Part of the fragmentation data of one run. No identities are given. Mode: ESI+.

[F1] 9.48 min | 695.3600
184.1306; 47
364.8828; 33
369.2607; 16
421.1306; 17
425.2258; 16
439.9333; 16
457.2806; 48
505.2018; 17
581.3627; 28
607.3463; 16
621.4664; 18
635.2886; 62
637.4124; 56
639.3306; 43
651.3635; 32
659.1522; 17
677.4926; 100
686.9805; 36

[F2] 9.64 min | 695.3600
184.1035; 25
365.0246; 37
423.2260; 26
425.1479; 23
565.2274; 40
575.4189; 26
581.1985; 44
591.1720; 27
610.3051; 60
620.7837; 29
621.6592; 72
635.4328; 98
637.3210; 85
651.1578; 45
659.4886; 36
676.7134; 63
677.5665; 100
678.5951; 71

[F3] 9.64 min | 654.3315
99.0263; 4
329.0987; 9
330.1012; 10
353.0023; 3
369.1840; 3
370.1870; 4
385.1610; 2
386.1647; 3
409.0638; 13
410.0674; 10
448.1726; 2
485.0956; 2
486.0989; 3
541.1587; 15
542.1618; 58
597.2202; 14
598.2239; 100
637.3058; 12

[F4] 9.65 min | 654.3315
329.1693; 1
330.1353; 1
369.2165; 16
370.2028; 20
385.2413; 1
386.1854; 1
447.2206; 4
448.2334; 5
541.2222; 2
542.1884; 6
597.3068; 13
598.2928; 77
622.2312; 1
637.3402; 100

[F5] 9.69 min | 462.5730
143.1109; 32
145.0395; 77
146.0575; 3
162.0794; 2
402.4963; 1
429.5174; 6
444.5121; 14
445.5274; 100

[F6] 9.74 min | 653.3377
117.0098; 3
147.1171; 2
181.0264; 21
267.1507; 3
311.1401; 2
329.0966; 3
353.1880; 9
354.1915; 8
355.1945; 2
369.1832; 100
391.1092; 3
409.0629; 3
447.1704; 31
541.1593; 9
596.2991; 8
597.2209; 17
621.3132; 5
653.3435; 19

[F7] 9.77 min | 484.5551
335.2556; 21
424.2523; 26
425.1679; 45
466.3408; 43
467.3842; 100

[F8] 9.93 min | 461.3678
133.0844; 3
134.0907; 4
136.1063; 4
162.1112; 19
163.0957; 5
163.1172; 71
164.1013; 5
190.1062; 4
191.1124; 8
192.0965; 4
204.0998; 6
205.1058; 100
206.1118; 97
223.1387; 65
400.3417; 6
401.3478; 22
442.3526; 3
443.3621; 3

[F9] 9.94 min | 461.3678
205.2274; 20
206.1923; 17
223.1262; 100
223.7729; 1
400.4232; 7
401.3842; 19
428.4543; 27
429.3517; 66
430.0445; 2
442.4017; 11
443.3854; 16

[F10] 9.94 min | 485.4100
125.0934; 44
167.0820; 12
185.1146; 100

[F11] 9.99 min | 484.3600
466.4056; 100
467.3181; 100

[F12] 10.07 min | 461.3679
133.0843; 3
134.0906; 4
136.1063; 4
162.1109; 21
163.0949; 4
163.1171; 60
164.1010; 5
190.1059; 3
191.1121; 8
192.0963; 4
204.0994; 7
205.1055; 100
206.1116; 92
223.1385; 58
400.3413; 6
401.3474; 19
442.3522; 3
443.3614; 3

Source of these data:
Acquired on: LTQ Velos ETD
Run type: pooled QC
Method: LC-MS/MS lipidomics, positive mode
Title: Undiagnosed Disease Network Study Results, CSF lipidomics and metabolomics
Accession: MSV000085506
